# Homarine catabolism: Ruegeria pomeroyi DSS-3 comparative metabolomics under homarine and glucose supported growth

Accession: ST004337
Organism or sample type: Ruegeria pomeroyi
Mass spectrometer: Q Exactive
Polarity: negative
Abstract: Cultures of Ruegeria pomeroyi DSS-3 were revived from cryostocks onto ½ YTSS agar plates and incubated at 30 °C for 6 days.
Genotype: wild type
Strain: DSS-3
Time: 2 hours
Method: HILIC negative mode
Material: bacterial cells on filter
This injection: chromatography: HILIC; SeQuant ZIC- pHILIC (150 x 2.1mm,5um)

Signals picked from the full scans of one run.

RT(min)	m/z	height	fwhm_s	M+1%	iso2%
15.48	225.0891	3.7e4	10	-	-
15.49	61.0164	1.2e5	14	-	-
15.49	235.9533	4.3e4	34	-	-
15.51	194.9393	9.0e4	83	-	-
15.51	92.0323	4.0e4	10	-	-
15.52	61.0258	4.3e4	21	-	-
15.52	101.0344	3.9e4	22	-	-
15.54	84.0272	4.1e4	6	-	-
15.56	195.9053	8.4e4	66	-	-
15.56	227.2015	4.8e4	11	-	-
15.56	244.9056	4.4e4	34	-	-
15.56	94.0034	4.2e4	20	-	-
15.56	135.0666	3.9e4	9	-	-
15.57	129.0546	4.4e4	37	-	-
15.57	115.0138	3.9e4	15	-	-
15.59	210.0781	5.4e4	52	-	-
15.59	185.0824	4.9e4	54	-	-
15.59	146.0544	3.8e4	7	-	-
15.59	228.0888	3.4e4	8	-	-
15.61	118.9504	4.1e4	42	-	-
15.61	226.8163	3.4e4	13	-	-
15.62	184.0621	4.9e4	23	-	-
15.62	72.9918	3.8e4	7	-	-
15.65	99.0075	3.4e4	7	-	-
15.70	61.0162	1.1e5	7	-	-
15.70	192.9102	5.5e4	70	-	-
15.70	228.0696	3.3e4	30	-	-
15.72	196.9282	3.6e4	11	-	-
15.75	61.0170	1.9e5	6	-	-
15.75	114.9329	6.1e4	84	-	-
15.77	136.0506	2.7e5	4	-	-
15.77	134.0350	2.0e5	12	-	-
15.77	112.0392	4.6e4	63	-	-
15.77	118.9258	4.3e4	25	-	-
15.77	72.9919	4.0e4	17	-	-
15.78	149.0459	9.9e4	7	-	-
15.78	160.0507	9.1e4	20	-	-
15.78	210.0780	5.4e4	10	-	-
15.78	108.0385	5.4e4	31	-	-
15.78	120.0192	4.4e4	54	-	-
15.78	68.9945	4.2e4	9	-	-
15.78	156.0558	4.1e4	17	-	-
15.78	104.0242	3.7e4	8	-	-
15.78	154.0613	3.6e4	29	-	-
15.81	216.9090	5.5e4	8	-	-
15.81	151.0616	3.5e4	15	-	-
15.81	158.9431	3.5e4	24	-	-
15.85	61.0158	8.6e4	3	-	-
15.85	200.0937	3.7e4	9	-	-
15.86	66.0085	1.6e5	5	-	-
15.86	161.0459	8.3e4	4	-	-
15.86	69.0082	7.4e4	8	-	-
15.86	61.0032	6.1e4	13	-	-
15.86	98.0347	4.5e4	58	-	-
15.86	174.0777	3.6e4	7	-	-
15.86	135.0301	3.5e4	9	-	-
15.88	164.0457	8.1e4	27	-	-
15.88	160.0620	6.2e4	9	-	-
15.88	205.0725	4.4e4	9	-	-
15.88	94.0034	4.1e4	15	-	-
15.88	126.0298	3.4e4	8	-	-
15.88	158.0715	3.3e4	9	-	-
15.89	117.9275	1.3e5	69	-	-
15.89	129.0546	3.9e4	26	-	-
15.89	61.0089	3.5e4	26	-	-
15.91	96.9762	2.6e5	22	-	-
15.92	214.0801	1.3e5	42	-	-
15.92	61.0368	4.2e4	9	-	-
15.92	227.2013	3.5e4	17	-	-
15.94	89.0232	4.5e4	169	-	-
15.94	61.0256	4.0e4	11	-	-
15.94	310.9023	3.6e4	23	-	-
15.97	93.0333	1.5e5	74	-	-
15.97	155.0584	3.6e4	9	-	-
15.97	136.9391	3.5e4	26	-	-
15.99	68.0130	3.4e5	5	-	-
15.99	66.0085	1.9e5	4	-	-
15.99	107.0239	1.7e5	5	-	-
15.99	67.0289	7.0e4	66	-	-
15.99	135.0666	5.2e4	20	-	-
16.00	136.0506	3.5e5	6	-	-
16.00	131.0353	3.1e5	5	-	-
16.00	122.0348	2.9e5	6	-	-
16.00	134.0350	2.8e5	18	-	-
16.00	171.0667	2.5e5	5	-	-
16.00	133.0509	2.3e5	10	-	-
16.00	159.0668	2.0e5	13	-	-
16.00	107.0432	1.9e5	9	-	-
16.00	147.0666	1.8e5	5	-	-
16.00	82.0398	1.7e5	27	-	-
16.00	124.0505	1.7e5	25	-	-
16.00	162.0665	1.6e5	5	-	-
16.00	186.0778	1.6e5	19	-	-
16.00	138.0662	1.5e5	14	-	-
16.00	175.0618	1.4e5	6	-	-
16.00	121.0396	1.4e5	5	-	-
16.00	149.0458	1.4e5	4	-	-
16.00	93.0082	1.3e5	17	-	-
16.00	125.0345	1.3e5	6	-	-
16.00	108.0191	1.2e5	5	-	-
